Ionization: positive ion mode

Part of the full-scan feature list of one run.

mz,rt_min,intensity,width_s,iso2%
184.985,10.77,2.3e1,5,-
111.520,10.78,3.1e1,13,-
171.990,10.78,1.0e1,4,-
165.994,10.78,1.0e1,6,-
158.008,10.79,1.0e1,4,-
159.968,10.80,1.4e1,5,-
100.012,10.80,1.3e1,7,-
520.273,10.82,4.2e1,3,-
182.984,10.82,2.4e1,8,-
303.896,10.86,1.1e1,4,-
185.989,10.86,1.1e1,3,-
111.522,10.87,2.8e1,21,-
165.988,10.88,1.0e1,9,-
139.987,10.88,3.8e1,6,-
143.962,10.89,3.2e1,28,-
184.982,10.89,2.2e1,4,-
258.890,10.89,1.1e1,3,-
111.987,10.91,1.6e1,9,-
182.979,10.92,2.9e1,3,-
243.883,10.92,1.1e1,8,-
100.011,10.93,1.1e1,7,-
113.016,10.93,1.7e1,9,-
241.894,10.98,2.0e1,3,-
351.156,10.98,1.6e1,4,-
101.074,10.98,1.0e1,5,-
128.953,10.99,4.8e1,30,-
100.510,11.00,3.6e1,90,-
130.968,11.00,2.8e1,5,-
348.144,11.00,1.9e1,4,-
182.981,11.04,2.6e1,9,-
158.006,11.04,1.7e1,9,-
494.333,11.04,1.7e1,3,-
112.521,11.07,1.5e1,4,-
130.972,11.08,2.4e1,4,-
113.015,11.08,1.8e1,4,-
154.998,11.10,2.3e1,9,-
139.990,11.13,4.1e1,9,-
337.279,11.13,2.9e1,3,-
113.018,11.13,1.9e1,4,-
102.091,11.14,1.0e1,3,-
527.243,11.15,4.2e1,3,-
558.176,11.16,4.6e1,8,-
469.127,11.17,1.4e1,3,-
338.288,11.17,1.1e1,4,-
241.885,11.18,1.9e1,4,-
307.189,11.18,1.5e1,6,-
1009.524,11.19,2.7e1,3,-
469.242,11.20,4.8e1,10,-
559.185,11.21,4.1e1,7,-
102.095,11.21,1.2e1,7,-
527.252,11.21,3.8e1,4,-
291.205,11.21,3.3e1,6,-
143.960,11.22,2.6e1,11,-
111.980,11.23,1.5e1,5,-
633.193,11.24,2.0e1,4,-
184.986,11.25,2.8e1,8,-
113.015,11.25,1.8e1,7,-
169.981,11.25,1.2e1,4,-
115.967,11.26,2.7e1,12,-
412.213,11.26,2.3e1,5,-
184.993,11.26,2.2e1,5,-
261.230,11.26,1.2e1,2,-
139.988,11.28,3.1e1,3,-
154.994,11.28,2.1e1,7,-
182.986,11.28,1.9e1,3,-
112.965,11.28,1.2e1,11,-
453.240,11.28,1.1e1,6,-
632.205,11.29,2.5e1,5,-
140.964,11.29,1.1e1,4,-
186.965,11.30,3.6e1,6,-
452.243,11.31,4.7e1,7,-
288.630,11.31,1.8e1,3,-
186.960,11.31,3.3e1,7,-
638.193,11.31,1.3e1,4,-
113.968,11.32,4.9e1,7,-
633.211,11.32,4.7e1,8,-
100.510,11.32,4.5e1,29,-
574.253,11.32,1.1e1,4,-
156.994,11.32,9.8e0,3,-
165.987,11.33,1.2e1,5,-
100.013,11.34,1.1e1,11,-
355.287,11.35,1.0e1,3,-
597.303,11.35,1.0e1,5,-
632.211,11.36,3.5e1,3,-
561.282,11.36,3.1e1,9,-
635.212,11.37,5.2e1,7,-
139.990,11.37,3.7e1,5,-
143.961,11.37,2.5e1,4,-
482.333,11.37,1.8e1,4,-
523.293,11.37,3.4e1,3,-
113.015,11.38,1.4e1,8,-
101.074,11.38,1.2e1,6,-
128.956,11.40,2.8e1,10,-
241.892,11.40,2.5e1,7,-
537.310,11.40,2.5e1,5,-
141.961,11.41,5.2e1,12,-
130.968,11.41,3.0e1,30,-
497.317,11.41,2.9e1,4,-
568.237,11.41,1.9e1,5,-
300.981,11.42,1.0e1,5,-
156.988,11.43,1.0e1,5,-
523.302,11.44,5.2e1,4,-
337.276,11.44,3.5e1,6,-
460.292,11.44,2.9e1,5,-
115.969,11.45,2.8e1,11,-
111.985,11.45,1.4e1,4,-
410.197,11.46,1.4e1,6,-
111.521,11.47,3.2e1,18,-
165.984,11.47,1.1e1,4,-
139.990,11.48,3.9e1,4,-
143.961,11.48,3.1e1,5,-
563.187,11.49,2.0e1,4,-
1009.526,11.49,1.5e1,4,-
559.190,11.50,3.2e1,5,-
240.100,11.50,1.3e1,6,-
527.246,11.51,5.0e1,8,-
467.131,11.51,2.3e1,4,-
540.753,11.51,1.1e1,4,-
558.176,11.52,3.7e1,7,-
508.279,11.52,2.2e1,7,-
997.612,11.52,1.0e1,5,-
259.211,11.53,4.5e1,9,-
1009.507,11.53,2.7e1,3,-
984.566,11.53,2.0e1,5,-
470.250,11.53,4.7e1,6,-
229.052,11.53,3.2e1,11,-
1011.522,11.53,1.8e1,7,-
413.217,11.53,1.6e1,7,-
505.262,11.54,5.6e1,11,-
452.245,11.54,4.2e1,7,-
539.751,11.54,1.3e1,5,-
529.251,11.55,2.5e1,5,-
281.083,11.55,1.3e1,5,-
568.238,11.56,2.2e1,4,-
241.208,11.56,1.4e1,5,-
567.195,11.56,1.3e1,5,-
521.840,11.56,1.2e1,3,-
112.959,11.56,1.1e1,5,-
412.212,11.57,3.3e1,6,-
287.636,11.57,2.4e1,4,-
452.252,11.59,4.2e1,4,-
542.322,11.59,1.9e1,13,-
576.259,11.59,1.2e1,5,-
309.210,11.60,1.8e1,6,-
287.129,11.60,1.2e1,4,-
111.986,11.61,1.1e1,7,-
110.019,11.62,4.5e1,50,-
125.966,11.62,1.1e1,4,-
143.964,11.63,3.6e1,14,-
633.211,11.63,2.2e1,5,-
539.305,11.63,1.3e1,4,-
596.322,11.63,1.2e1,4,-
532.350,11.64,3.8e1,10,-
158.005,11.64,1.1e1,9,-
139.987,11.65,4.3e1,3,-
580.280,11.66,2.7e1,9,-
100.012,11.66,1.2e1,4,-
280.247,11.68,2.3e1,4,-
101.073,11.68,1.2e1,5,-
619.271,11.68,1.1e1,5,-
113.967,11.69,5.8e1,13,-
140.999,11.69,1.5e1,6,-
523.289,11.70,1.4e1,3,-
102.093,11.71,1.4e1,4,-
169.981,11.71,1.3e1,8,-
111.518,11.75,2.6e1,5,-
112.517,11.75,2.2e1,16,-
597.307,11.76,4.2e1,5,-
130.970,11.76,2.5e1,9,-
579.288,11.77,3.1e1,2,-
100.014,11.77,1.3e1,7,-
335.159,11.77,1.2e1,3,-
201.002,11.80,1.2e1,4,-
128.955,11.81,3.4e1,7,-
241.887,11.81,2.7e1,7,-
101.510,11.81,1.4e1,3,-
111.523,11.81,3.4e1,16,-
454.290,11.81,1.6e1,5,-
258.889,11.81,1.1e1,4,-
280.234,11.83,2.0e1,4,-
704.523,11.83,1.1e1,8,-
113.965,11.84,5.4e1,10,-
253.061,11.85,1.0e1,3,-
223.997,11.86,1.1e1,8,-
115.968,11.88,3.1e1,30,-
156.994,11.88,1.3e1,2,-
144.987,11.89,1.3e1,5,-
140.999,11.90,2.3e1,8,-
415.230,11.91,1.1e1,4,-
496.348,11.92,5.2e1,8,-
704.535,11.92,1.6e1,4,-
542.440,11.92,2.6e1,5,-
117.963,11.93,1.4e1,15,-
111.984,11.93,1.3e1,7,-
114.972,11.94,1.2e1,5,-
113.967,11.95,5.7e1,64,-
586.453,11.95,1.2e1,3,-
140.996,11.96,2.5e1,7,-
128.952,11.96,2.4e1,7,-
145.956,11.96,1.9e1,18,-
